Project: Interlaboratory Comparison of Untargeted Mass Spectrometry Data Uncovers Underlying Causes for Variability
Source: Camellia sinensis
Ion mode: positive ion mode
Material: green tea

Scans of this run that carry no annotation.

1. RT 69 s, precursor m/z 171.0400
70.9600 34
71.9295 123
72.9378 90
84.0449 51
89.0708 77
89.9400 955
90.9404 38
96.9612 837
97.9625 108
109.0307 121
110.9596 46
111.9853 44
112.9559 945
113.9413 31
113.9600 93
114.9699 43
127.0377 61
128.9512 484
129.9595 54
130.0455 37
130.0863 40
130.9665 999
131.9310 48
131.9681 72
148.9829 34
153.0192 336
158.0782 115
158.0875 36

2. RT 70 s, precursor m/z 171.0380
55.9321 37
71.9293 136
72.9372 70
81.0333 35
84.0451 44
88.9808 33
89.0720 59
89.9397 942
90.9388 32
96.9614 759
97.9632 77
107.9502 40
109.0306 53
111.9846 49
112.9566 999
113.9622 118
127.0398 30
128.9506 534
129.1008 40
129.9549 81
130.0844 33
130.9667 909
131.9305 56
131.9674 65
135.0086 30
153.0192 531
154.0204 46
158.0831 149

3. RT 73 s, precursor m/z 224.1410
58.0642 48
60.0826 21
77.0403 24
79.0548 64
91.0555 34
93.0702 347
94.0742 28
97.9693 169
98.9745 52
101.9492 85
119.0509 50
121.0647 262
122.0679 24
124.0115 28
137.9639 24
138.9747 21
139.0395 27
141.0033 29
141.9616 98
147.0411 24
154.0485 25
165.0558 999
166.0599 143
182.0468 22
182.9421 22
182.9620 28
205.0187 24

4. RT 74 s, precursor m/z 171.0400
71.9294 85
72.0447 32
72.9370 73
84.0469 58
88.9805 31
89.0704 51
89.9400 872
96.9612 827
97.9642 69
101.0601 42
107.0134 35
109.0294 69
110.9606 46
111.9837 28
112.9565 999
113.9628 119
114.9512 38
114.9731 40
125.0219 36
127.0394 55
128.9513 432
129.1040 51
130.0519 39
130.9672 903
131.9297 34
131.9684 63
153.0192 92
158.0800 133

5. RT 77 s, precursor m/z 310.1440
97.0297 66
120.0812 229
127.0401 151
132.0800 203
143.0563 46
144.0823 102
161.0630 49
165.0193 91
166.0880 280
167.0919 54
170.9174 61
178.0861 164
202.0916 41
230.9034 58
230.9180 115
232.9124 45
234.9092 69
244.0976 77
246.1104 145
249.0396 55
264.1250 604
265.1266 133
267.0514 53
277.0281 90
282.1432 55
292.1163 999
293.1228 169
295.0524 42

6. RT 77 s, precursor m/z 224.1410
58.0652 33
60.0796 29
79.0533 85
91.0568 32
93.0707 314
97.9687 96
101.9499 85
119.0503 70
121.0652 219
122.0696 27
137.9639 43
141.9354 41
141.9592 54
142.9528 20
148.9534 21
165.0548 999
165.9106 27
166.0584 74
167.0691 38
167.8027 20
167.9096 22
178.0857 27
182.9600 25
186.9508 20
207.0324 21

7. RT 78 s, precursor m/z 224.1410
58.0654 44
60.0811 30
77.0377 21
79.0543 72
93.0698 267
94.0721 22
97.9687 102
101.9502 50
119.0483 36
121.0656 208
141.9586 74
145.9303 24
150.9549 24
165.0555 999
166.0515 34
166.0621 82
167.0561 35
167.0710 23
167.9053 23
177.0558 50
182.9620 26

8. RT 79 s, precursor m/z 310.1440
97.0268 82
120.0819 314
127.0364 116
132.0799 366
133.0813 65
139.0403 84
143.0573 128
149.0257 79
158.0831 66
162.0901 69
166.0851 342
170.9146 105
178.0859 246
212.0002 85
214.9476 141
230.9177 181
232.9017 103
232.9162 70
244.0875 123
244.1013 263
246.1115 272
259.0553 71
264.1218 950
265.1280 110
277.0332 69
282.1323 74
292.1189 999
293.1199 120

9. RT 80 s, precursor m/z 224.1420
58.0629 20
77.0386 26
79.0460 40
79.0546 80
93.0713 299
94.0704 23
97.9692 122
101.9518 76
119.0508 58
120.0557 24
121.0657 258
122.0640 34
133.9509 26
139.9838 25
141.9367 26
141.9621 44
142.9456 30
148.9545 22
165.0554 999
166.0596 75
167.0681 29
182.9612 31

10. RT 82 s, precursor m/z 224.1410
58.0636 27
60.0809 27
79.0546 96
91.0528 20
93.0701 442
94.0754 39
97.9686 113
101.9522 50
119.0513 73
121.0649 344
122.0675 24
123.0456 21
133.9486 41
137.9646 53
138.9734 26
141.9578 41
143.9524 23
146.9986 41
149.9512 25
165.0553 999
166.0596 107
167.0668 25
175.0384 21
177.0540 24
182.9622 51

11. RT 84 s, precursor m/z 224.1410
60.0825 25
73.9443 27
79.0552 55
93.0704 337
94.0741 24
97.9675 43
101.9512 75
119.0514 85
121.0658 268
133.9504 26
136.9356 39
138.9702 34
141.9611 62
163.0407 41
165.0549 999
165.9121 31
166.0605 125
167.0642 47
177.0553 38
180.1009 32

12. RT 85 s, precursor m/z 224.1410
58.0653 32
60.0802 41
62.0184 22
79.0540 74
91.0535 26
93.0702 353
94.0726 57
97.9652 23
97.9721 53
101.9489 85
102.9203 20
121.0650 225
137.9609 23
138.9500 51
141.9590 45
145.9345 23
150.9517 23
165.0561 999
166.0588 80
167.0638 24
167.9142 21
182.9643 42

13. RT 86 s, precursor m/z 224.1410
60.0776 23
62.0187 20
79.0552 67
91.0540 46
93.0705 455
94.0679 29
97.9687 52
101.9234 26
101.9516 54
119.0543 47
121.0650 252
121.1064 22
122.0693 42
141.9314 24
141.9593 55
165.0096 29
165.0550 999
165.9122 29
166.0606 125
167.0548 21

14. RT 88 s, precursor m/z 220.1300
79.0544 65
90.0555 674
91.0514 66
93.0699 400
95.0508 64
97.9681 111
101.9233 66
101.9528 83
116.0351 199
119.0502 130
121.0660 333
124.0751 78
132.9405 62
134.9559 841
135.9582 77
136.9310 156
136.9583 81
137.9671 59
142.0894 64
150.9575 71
160.0985 58
163.0371 85
165.0548 999
178.1238 136
178.9457 364
184.0989 417
202.1080 491
205.0120 73

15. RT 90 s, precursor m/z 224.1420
58.0663 43
79.0523 35
81.0332 21
93.0710 323
97.0967 27
97.9689 178
100.1122 28
101.9501 58
113.9633 43
119.0486 71
121.0658 272
138.0644 41
138.9716 44
141.9596 49
165.0546 999
166.0571 110
181.0757 36
182.9638 20

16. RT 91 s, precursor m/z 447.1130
123.0457 230
133.0575 53
139.0402 217
151.0354 77
153.0188 62
163.0417 72
181.0720 142
182.0711 55
193.0463 56
207.0255 54
279.0570 88
287.0558 99
299.0570 120
301.0634 92
317.0710 118
319.0811 999
323.1790 67
331.9499 62
339.0435 66
342.9936 62
360.9973 167
371.0732 53
373.0596 57
401.0907 157
402.0886 84
406.9564 58
429.0832 158
430.0800 60

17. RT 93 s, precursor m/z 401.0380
139.0405 69
192.9577 44
194.9754 45
210.9693 36
211.9739 27
221.9604 171
222.9702 31
239.9688 32
248.0181 30
285.0036 29
292.9805 33
304.0070 46
313.9872 60
314.9890 34
316.9765 67
317.9828 108
318.9860 27
330.9897 240
331.9935 103
332.9841 23
333.0029 72
335.0047 184
341.9857 27
342.9896 94
359.9913 999
360.9981 439
361.9955 78
363.0021 88

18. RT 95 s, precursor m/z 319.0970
127.0412 39
135.0437 37
139.0399 625
140.0445 48
151.0389 999
152.0414 85
153.0199 90
153.0543 94
163.0400 345
169.0484 115
175.0399 67
179.0339 59
181.0500 272
189.0515 96
193.0497 115
205.0483 37
231.0652 89
233.0795 146
247.0575 40
255.0662 61
259.0595 185
269.0436 90
275.0544 98
283.0603 97
301.0711 212
302.0690 47
303.0502 43
305.0657 64

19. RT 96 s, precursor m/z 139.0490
56.9626 49
60.9866 59
65.0368 64
67.9919 41
77.0005 144
80.9461 158
80.9756 71
86.0046 72
93.0353 94
95.0504 42
96.9584 56
97.0287 98
97.9671 42
97.9767 37
98.9600 803
98.9829 272
100.9565 329
102.0134 999
107.0000 86
111.0446 344
116.0065 74
118.0035 46
120.0237 124
120.0375 39
121.0279 169
121.9732 55
122.0336 49
124.9529 51

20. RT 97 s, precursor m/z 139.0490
60.9862 122
61.0081 53
65.0369 82
67.9927 43
68.9985 40
70.0657 58
76.9991 80
78.9488 42
79.0212 73
80.9473 113
83.0467 39
86.0041 81
93.0349 118
96.9616 87
97.0272 60
97.9705 89
97.9937 72
98.9604 999
98.9839 247
100.9567 141
102.0136 633
108.9966 66
109.0284 77
110.0734 65
111.0452 164
121.0271 134
121.9704 166
125.0254 87

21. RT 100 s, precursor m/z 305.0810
84.0804 61
109.0304 31
123.0431 55
127.0389 134
139.0392 999
140.0431 85
151.0398 355
153.0215 41
155.0340 151
163.0405 109
169.0483 52
179.0347 89
181.0483 66
215.1391 321
223.0579 54
229.0466 34
230.9160 45
241.0508 31
243.1694 416
244.1726 48
247.0593 33
257.0455 33
259.0611 43
275.0550 73
277.0688 56
287.0567 178
288.0619 39
289.0676 37

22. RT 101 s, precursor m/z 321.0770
125.0230 140
137.0249 52
139.0398 999
140.0436 84
149.0234 42
150.0315 59
151.0399 97
153.0198 40
154.0260 25
155.0347 59
167.0347 52
168.0425 38
183.0292 308
184.0333 27
201.0529 30
215.0345 26
229.0494 122
231.0648 29
233.0441 56
247.0599 70
257.0446 121
258.0476 27
259.0586 27
275.0558 260
276.0583 44
303.0496 209
304.0539 43
305.0658 59

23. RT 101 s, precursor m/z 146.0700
71.9283 82
72.9364 60
79.0201 69
88.9847 68
89.9409 269
91.0538 193
96.9618 220
99.0007 50
102.0922 44
103.9569 106
104.0176 52
104.9531 98
105.9524 60
105.9776 49
112.9568 494
113.9649 49
114.9851 215
117.0694 106
118.0654 999
119.0494 257
119.0687 60
127.0543 51
128.0520 68
130.0497 44
130.9688 100
134.9182 144
136.9191 58
144.0750 44

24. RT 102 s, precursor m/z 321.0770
125.0242 120
127.0402 41
137.0235 31
139.0400 999
140.0424 90
149.0231 37
150.0316 56
151.0396 128
153.0195 64
155.0346 80
163.0403 24
167.0334 44
168.0421 32
179.0344 26
181.0546 27
183.0294 223
184.0315 25
229.0504 74
233.0445 39
247.0605 59
257.0448 87
261.0392 32
275.0555 240
276.0538 29
277.0670 31
303.0501 168
304.0522 25
305.0659 176

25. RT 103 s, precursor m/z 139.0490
60.9856 164
76.9953 64
77.0029 81
77.9948 45
79.0199 78
80.9434 86
80.9750 96
83.0484 69
86.0030 352
93.0340 121
96.9611 62
97.0301 169
97.9680 74
97.9927 52
98.0623 38
98.9618 999
98.9829 157
99.9645 79
100.9572 349
100.9683 82
102.0123 951
106.9965 37
111.0457 426
115.0487 36
121.0294 224
121.9740 99
122.0315 67
122.9730 42

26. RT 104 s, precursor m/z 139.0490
56.9653 42
60.9878 82
65.0388 180
69.0341 68
76.9980 137
80.9444 103
80.9735 63
82.0110 47
83.0477 72
86.0036 395
93.0338 133
96.9603 112
97.0269 130
97.9601 59
97.9696 76
98.9621 894
98.9854 193
100.9580 362
102.0134 999
107.0042 61
108.9625 93
111.0443 816
112.0494 50
116.0036 82
116.9740 53
120.0219 50
121.0297 207
121.9733 134

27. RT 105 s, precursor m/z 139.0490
60.9879 47
65.0399 49
67.9919 70
76.9978 50
80.9468 99
80.9733 37
83.0500 55
86.0039 333
93.0358 119
93.0794 44
96.9621 95
97.9677 142
97.9961 45
98.9617 936
98.9851 195
99.9614 47
100.9584 232
102.0135 999
102.0706 60
106.9990 53
110.0737 86
111.0441 216
115.0536 45
120.0214 69
121.0243 92
121.0344 125
121.9702 85
124.0509 58

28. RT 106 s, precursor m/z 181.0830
56.9404 36
74.9532 20
84.9592 39
95.9734 74
96.0570 27
97.9690 999
98.9673 131
99.9685 34
100.9332 119
100.9565 20
113.9638 77
124.0513 711
125.0536 26
138.9978 37
140.9613 24
140.9952 34
141.9586 413
163.0414 31

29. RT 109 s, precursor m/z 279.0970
83.0502 91
95.0500 290
107.0498 96
123.0444 77
135.0440 103
139.0399 999
140.0429 68
141.0549 219
151.0400 128
159.0437 69
163.0404 56
167.0339 87
169.0460 77
173.0587 47
179.0353 242
181.0530 70
191.0712 60
197.0438 50
201.0551 70
215.0688 231
217.0490 82
219.0671 47
233.0808 83
243.0650 379
244.0679 106
261.0763 565
262.0789 69
263.0558 57

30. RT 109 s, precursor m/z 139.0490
60.9875 94
65.0393 111
68.9958 62
79.0195 82
80.9420 96
85.0649 62
86.0029 220
93.0328 129
95.0477 174
96.9615 120
97.0631 62
97.9655 191
98.9605 999
98.9864 354
99.0071 81
100.9338 67
100.9568 289
102.0136 907
106.9959 66
107.0151 75
107.0862 90
109.0299 81
110.0712 77
111.0438 290
116.0043 67
120.0277 57
121.0285 203
121.9719 114

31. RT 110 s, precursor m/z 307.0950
123.0454 45
137.0122 41
139.0392 999
140.0446 124
144.8701 43
144.9408 39
151.0390 48
163.0378 75
169.0424 52
179.0344 61
179.0523 39
181.0497 101
198.9680 40
203.0065 36
206.9727 41
208.9762 49
221.0461 50
221.9841 156
223.0612 36
229.0401 103
230.9107 159
233.0423 46
247.0627 139
249.0415 73
249.8699 37
265.9790 60
275.0534 104
307.0971 104

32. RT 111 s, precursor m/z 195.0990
71.9510 30
72.9370 83
95.0499 37
110.0716 73
113.9400 27
113.9640 363
114.9478 39
114.9617 47
118.9259 79
123.0451 74
125.0240 31
133.9478 76
134.9558 35
135.0438 93
138.0666 999
139.0717 88
140.0472 372
155.0692 58
155.9729 26
158.0049 22
181.0491 26
183.0295 64

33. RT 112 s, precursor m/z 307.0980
95.0474 23
123.0438 25
139.0405 999
140.0431 90
145.0478 25
151.0387 72
153.0564 25
163.0405 82
169.0714 123
179.0298 26
181.0513 99
195.0604 22
229.0525 28
230.9142 62
247.0596 53
263.0385 21
263.1166 25
307.1011 116

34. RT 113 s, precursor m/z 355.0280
139.0402 999
140.0435 223
145.0468 236
162.9689 145
163.0374 185
207.0263 161
218.9923 108
234.9688 113
247.0652 125
248.9942 173
249.0333 116
259.0540 114
260.9771 113
277.0697 133
299.0152 155
301.0721 103
313.0911 166
314.9927 281
316.0001 141
316.9678 122
317.9731 162
317.9919 408
331.0181 110
336.9993 508
338.0110 104
342.9924 124
343.9968 167
355.0232 155

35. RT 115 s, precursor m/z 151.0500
67.0549 24
70.9427 34
72.9375 234
77.0385 57
79.0538 30
95.0506 129
97.0653 40
105.0350 46
107.0489 90
111.9685 32
113.9638 449
123.0445 999
124.0478 91
125.0604 106
133.0289 529
134.0324 69
135.0446 90

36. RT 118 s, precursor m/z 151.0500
70.9428 63
70.9577 26
72.9362 421
91.0523 21
95.0507 29
105.0339 24
111.9688 83
111.9854 27
113.9643 999
123.0439 303
124.0462 23
133.0278 73

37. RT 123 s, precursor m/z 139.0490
60.9839 76
65.0386 204
67.0540 68
68.9998 66
76.9981 86
79.0157 118
80.9500 57
80.9747 73
83.0506 78
86.0036 355
93.0337 263
95.0464 74
96.9604 74
97.0273 116
97.9696 75
98.9616 680
98.9842 344
100.9519 56
100.9601 214
102.0142 999
108.9623 76
110.0718 79
111.0447 856
111.9781 88
120.0261 78
121.0305 398
122.0359 72
123.0461 108

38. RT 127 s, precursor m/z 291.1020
123.0446 281
124.0494 27
127.0410 27
139.0396 999
140.0432 78
147.0453 101
150.1112 51
151.0411 21
163.0414 29
165.0546 141
167.0337 70
169.0500 23
207.0653 91
209.0448 21
233.0436 64
249.0767 20
275.0552 111

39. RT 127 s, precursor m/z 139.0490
60.9849 96
65.0384 54
67.9931 73
68.9975 72
69.0339 43
77.0000 47
80.9450 54
80.9740 59
83.0494 83
83.0606 43
86.0038 132
93.0333 145
96.9611 68
97.0287 81
98.9623 790
98.9863 227
99.0063 47
100.9563 123
102.0134 999
110.0633 46
111.0455 479
112.0497 62
121.0286 162
122.0299 41
125.0224 124

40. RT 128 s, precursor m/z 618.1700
148.0604 35
151.0394 133
153.0189 40
163.0396 173
164.0437 23
175.0386 26
301.0709 999
302.0734 182
303.0776 28
319.0817 512
320.0849 93
321.0593 84
471.0924 749
472.0957 208
473.0990 35

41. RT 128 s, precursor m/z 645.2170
158.0819 57
175.1085 999
176.1111 87
301.0713 63
319.0814 184
320.0850 35
471.0928 181
472.0963 45

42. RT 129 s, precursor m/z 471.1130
125.0253 37
139.0404 142
151.0401 228
153.0194 492
154.0216 34
163.0404 162
229.0513 89
231.0633 44
236.0101 31
237.0195 43
247.0604 52
257.0458 305
258.0481 50
259.0497 33
259.0612 67
275.0557 222
280.0405 68
283.0600 31
301.0700 183
303.0491 999
304.0549 160
305.0651 63
310.0497 515
311.0571 515
312.0605 62
319.0816 494
320.0823 73
392.9939 35

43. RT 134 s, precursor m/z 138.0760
69.0446 151
82.0513 26
83.0610 312
84.0642 24
95.0001 25
96.9610 36
97.0298 21
97.0397 34
98.9610 218
98.9811 23
100.9561 42
109.0405 103
110.0719 999
111.0417 33
111.0560 70
111.0753 70
121.0301 25
122.0387 36
122.0608 37
123.0436 172

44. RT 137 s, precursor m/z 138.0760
56.0456 39
57.9333 52
69.0447 269
76.9986 74
80.9431 61
83.0608 542
86.0055 65
93.0326 178
95.0474 155
95.0569 55
95.0849 57
96.9609 86
97.0299 74
97.0651 80
97.9694 48
97.9952 42
98.9625 770
98.9836 347
100.9577 176
109.0402 151
110.0721 999
111.0472 458
111.0725 131
116.9710 69
121.0293 132
121.9659 39
122.0341 207
123.0420 185

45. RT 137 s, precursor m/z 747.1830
123.0435 435
127.0395 401
139.0401 280
151.0397 183
153.0188 99
155.0346 83
179.0356 248
195.0875 58
263.0550 251
273.0764 199
275.0549 404
276.0550 79
287.0548 999
288.0585 208
289.0702 154
299.0544 221
305.0665 698
306.0685 163
317.0666 464
409.0906 275
410.0963 85
425.0862 753
426.0895 201
443.0952 617
444.0965 167
577.1367 81
579.1160 216
580.1145 72

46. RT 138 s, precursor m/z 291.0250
73.0284 132
97.0313 142
115.0428 116
123.0436 476
127.0406 149
131.0492 216
133.0498 123
139.0405 999
140.0419 129
144.1022 172
147.0453 145
151.0384 93
161.1257 139
164.0421 79
165.0571 123
170.9946 80
189.0513 89
202.1235 154
207.0665 100
215.0692 96
217.0512 195
231.0654 198
231.1465 102
233.0780 88
247.0606 107
249.0724 117
259.0626 190
277.0717 216

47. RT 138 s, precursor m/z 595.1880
325.0711 97
337.0711 82
355.0810 166
379.0807 243
409.0910 290
421.0907 161
427.1028 275
428.1057 84
433.1119 143
439.1014 281
457.1120 999
458.1154 267
459.1179 69
475.1220 274
476.1265 76
481.1116 228
482.1153 69
499.1231 218
511.1237 259
512.1259 72
523.1220 219
529.1337 133
541.1327 288
542.1364 87
559.1432 337
560.1485 96
577.1545 307
578.1572 105

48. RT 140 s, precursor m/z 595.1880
139.0392 141
313.0698 291
337.0731 123
355.0808 193
379.0830 211
380.0821 106
397.0938 112
409.0930 299
415.1026 276
421.0889 150
425.0839 100
427.1030 338
428.1031 119
433.1103 636
434.1140 198
439.1017 257
457.1127 999
458.1163 284
475.1222 270
481.1154 238
499.1225 232
511.1219 275
523.1246 196
529.1357 125
541.1355 346
559.1418 393
560.1522 119
577.1509 309

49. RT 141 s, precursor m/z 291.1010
123.0443 445
124.0482 35
139.0395 999
140.0428 88
147.0448 146
151.0399 42
161.0594 26
163.0389 41
165.0551 232
166.0586 29
169.0495 33
179.0706 22
181.0494 24
207.0652 139
231.0657 54
249.0751 31
273.0768 32
277.0708 35

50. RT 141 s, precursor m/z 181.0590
56.9412 48
74.9537 25
95.9741 35
97.9692 999
98.9370 21
98.9613 114
98.9741 38
100.9320 121
100.9572 26
113.9612 66
135.0453 23
139.0010 43
139.0396 32
139.9658 45
141.9588 412
142.9625 37
143.0450 29
163.0388 74
165.0175 26
181.0608 129

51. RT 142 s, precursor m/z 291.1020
123.0449 440
123.0771 21
124.0482 35
139.0399 999
139.0748 50
140.0431 79
147.0450 160
151.0395 30
161.0604 24
163.0399 25
165.0554 207
166.0587 20
169.0502 26
179.0708 23
207.0658 145
249.0764 26
273.0759 26
